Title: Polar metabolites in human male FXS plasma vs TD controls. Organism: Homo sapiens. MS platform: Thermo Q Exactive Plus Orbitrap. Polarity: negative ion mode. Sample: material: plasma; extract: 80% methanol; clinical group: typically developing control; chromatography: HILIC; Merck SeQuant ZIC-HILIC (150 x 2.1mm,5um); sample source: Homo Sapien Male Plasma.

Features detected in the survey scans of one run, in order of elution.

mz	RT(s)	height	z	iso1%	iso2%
481.245	145	1.1e5	1	37	-
309.102	145	8.9e4	-	-	-
243.135	145	8.3e4	-	-	-
397.169	145	7.8e4	-	-	-
489.271	145	7.2e4	-	-	-
245.139	145	7.0e4	-	-	-
513.271	145	6.5e4	-	-	-
123.044	146	3.8e5	-	-	-
447.275	146	2.2e5	-	-	-
455.229	146	1.7e5	-	-	-
257.176	146	1.4e5	-	-	-
227.110	146	1.3e5	-	-	-
197.082	146	1.0e5	-	-	-
155.070	146	9.5e4	-	-	-
227.129	146	9.1e4	-	-	-
126.055	146	8.1e4	-	-	-
233.067	146	8.1e4	-	-	-
180.077	146	8.0e4	-	-	-
117.045	146	7.9e4	-	-	-
321.171	146	7.6e4	-	-	-
350.210	146	7.4e4	-	-	-
266.090	146	7.4e4	-	-	-
255.160	146	7.2e4	-	-	-
269.176	146	6.7e4	-	-	-
256.132	146	6.7e4	-	-	-
241.072	146	6.6e4	-	-	-
244.132	146	6.5e4	-	-	-
539.250	146	5.0e5	1	29	-
443.156	146	2.4e5	-	-	-
627.376	146	1.8e5	1	47	-
625.328	146	1.2e5	1	38	-
610.360	146	1.0e5	-	-	-
417.213	146	8.0e4	-	-	-
303.669	146	7.7e4	-	-	-
338.245	146	7.6e4	-	-	-
218.996	147	3.4e5	-	-	-
333.207	147	1.1e5	-	-	-
90.970	147	9.9e4	-	-	-
128.071	147	6.7e4	-	-	-
222.897	149	3.4e5	-	-	-
224.894	149	3.4e5	-	-	-
821.574	149	6.8e4	-	-	-
173.990	150	3.9e5	-	-	-
226.891	150	1.5e5	-	-	-
166.887	150	1.4e5	-	-	-
206.996	152	3.4e5	-	-	-
212.074	152	1.7e5	-	-	-
94.992	152	1.5e5	-	-	-
146.024	152	1.4e5	-	-	-
164.071	152	9.4e4	-	-	-
188.002	153	4.1e5	-	-	-
203.997	153	2.2e5	-	-	-
137.023	153	1.3e5	-	-	-
249.926	153	9.6e4	-	-	-
133.059	155	3.0e5	-	-	-
230.068	155	1.5e5	-	-	-
117.045	155	1.1e5	-	-	-
115.029	155	1.0e5	-	-	-
119.043	155	9.9e4	-	-	-
121.059	155	9.4e4	-	-	-
131.043	155	9.3e4	-	-	-
166.050	155	8.9e4	-	-	-
192.077	155	8.7e4	-	-	-
214.109	155	7.0e4	-	-	-
220.083	155	6.6e4	-	-	-
147.055	156	1.2e5	-	-	-
89.036	156	1.0e5	-	-	-
122.054	156	7.5e4	-	-	-
149.054	156	7.3e4	-	-	-
162.055	158	2.3e5	-	-	-
171.011	158	1.5e5	-	-	-
187.098	158	9.6e4	-	-	-
266.520	158	7.3e4	-	-	-
169.051	159	1.8e5	-	-	-
165.055	159	1.5e5	-	-	-
187.073	159	9.5e4	-	-	-
178.073	159	9.0e4	-	-	-
247.929	159	8.1e4	-	-	-
266.090	159	7.7e4	-	-	-
107.049	159	7.4e4	-	-	-
161.986	160	1.9e5	-	-	-
181.991	160	1.5e5	-	-	-
215.056	160	8.5e4	-	-	-
152.034	160	7.4e4	-	-	-
149.082	160	7.0e4	-	-	-
266.018	161	2.4e5	-	-	-
74.989	162	4.8e5	-	-	-
230.104	162	1.7e5	-	-	-
104.024	162	1.3e5	-	-	-
94.040	162	1.2e5	-	-	-
153.066	162	9.8e4	-	-	-
226.109	162	8.9e4	-	-	-
241.120	162	8.3e4	-	-	-
136.050	163	8.5e5	-	-	-
108.019	163	6.0e5	-	-	-
94.003	163	3.0e5	-	-	-
135.066	163	3.0e5	-	-	-
76.003	163	2.9e5	-	-	-
162.078	163	2.9e5	-	-	-
203.093	163	2.3e5	-	-	-
93.000	163	2.2e5	-	-	-
160.062	163	2.2e5	-	-	-
147.030	163	1.7e5	-	-	-
92.020	163	1.7e5	-	-	-
205.073	163	1.5e5	-	-	-
100.998	163	1.5e5	-	-	-
188.093	163	1.4e5	-	-	-
115.050	163	1.4e5	-	-	-
172.051	163	1.2e5	-	-	-
201.089	163	1.2e5	-	-	-
100.003	163	1.2e5	-	-	-
123.030	163	1.1e5	-	-	-
93.018	163	1.1e5	-	-	-
137.046	163	1.1e5	-	-	-
93.044	163	1.0e5	-	-	-
84.027	163	9.8e4	-	-	-
123.066	163	9.7e4	-	-	-
121.003	163	9.3e4	-	-	-
137.071	163	8.9e4	-	-	-
219.088	163	8.2e4	-	-	-
126.030	163	7.9e4	-	-	-
141.029	163	6.8e4	-	-	-
211.083	163	6.7e4	-	-	-
173.986	165	4.8e5	-	-	-
138.019	165	1.2e5	-	-	-
181.051	165	9.1e4	-	-	-
210.931	165	8.6e4	-	-	-
155.107	165	8.0e4	-	-	-
168.049	165	7.5e4	-	-	-
154.086	165	7.3e4	-	-	-
117.927	166	1.0e5	-	-	-
189.041	166	8.2e4	-	-	-
90.970	166	8.2e4	-	-	-
133.991	166	7.4e4	-	-	-
136.990	166	7.3e4	-	-	-
129.038	168	9.2e4	-	-	-
194.905	169	7.3e5	-	-	-
242.013	169	5.7e5	1	10	4
192.066	169	6.9e4	-	-	-
95.060	170	1.1e5	-	-	-
108.032	170	1.0e5	-	-	-
190.061	170	9.5e4	-	-	-
148.039	170	9.0e4	-	-	-
89.013	172	2.7e5	-	-	-
98.035	172	1.8e5	-	-	-
176.082	172	1.8e5	-	-	-
176.046	172	1.8e5	-	-	-
151.061	172	1.7e5	-	-	-
199.073	172	1.6e5	-	-	-
212.057	172	1.4e5	-	-	-
84.027	172	1.3e5	-	-	-
94.040	172	1.3e5	-	-	-
172.070	172	1.2e5	-	-	-
218.068	172	1.2e5	-	-	-
158.054	172	1.2e5	-	-	-
149.054	172	1.1e5	-	-	-
124.014	172	1.0e5	-	-	-
155.045	172	9.8e4	-	-	-
217.072	172	9.7e4	-	-	-
180.077	172	9.6e4	-	-	-
160.070	172	9.4e4	-	-	-
165.066	172	9.4e4	-	-	-
215.068	172	9.4e4	-	-	-
131.060	172	8.9e4	-	-	-
144.019	172	8.5e4	-	-	-
131.043	172	8.1e4	-	-	-
126.030	172	7.6e4	-	-	-
239.068	172	7.3e4	-	-	-
192.077	172	7.3e4	-	-	-
228.052	172	7.2e4	-	-	-
270.111	172	7.1e4	-	-	-
181.051	172	6.8e4	-	-	-
181.061	172	6.5e4	-	-	-
297.153	173	4.5e5	-	-	-
152.034	173	1.1e5	-	-	-
265.148	175	3.1e5	-	-	-
98.948	175	1.5e5	-	-	-
119.034	175	1.3e5	-	-	-
149.993	175	1.0e5	-	-	-
143.070	175	1.0e5	-	-	-
170.081	175	7.5e4	-	-	-
101.060	176	3.7e5	-	-	-
97.003	176	1.5e5	-	-	-
129.038	176	8.9e4	-	-	-
106.044	176	8.5e4	-	-	-
188.002	176	8.5e4	-	-	-
154.061	176	7.6e4	-	-	-
94.982	176	7.3e4	-	-	-
154.086	176	7.0e4	-	-	-
164.071	176	6.5e4	-	-	-
264.107	178	1.9e5	-	-	-
238.969	178	1.3e5	-	-	-
133.991	178	9.3e4	-	-	-
209.045	178	8.9e4	-	-	-
116.927	179	8.3e5	-	-	-
191.001	179	1.5e5	-	-	-
127.075	179	8.7e4	-	-	-
103.998	179	6.9e4	-	-	-
195.905	181	1.3e5	-	-	-
190.054	181	9.4e4	-	-	-
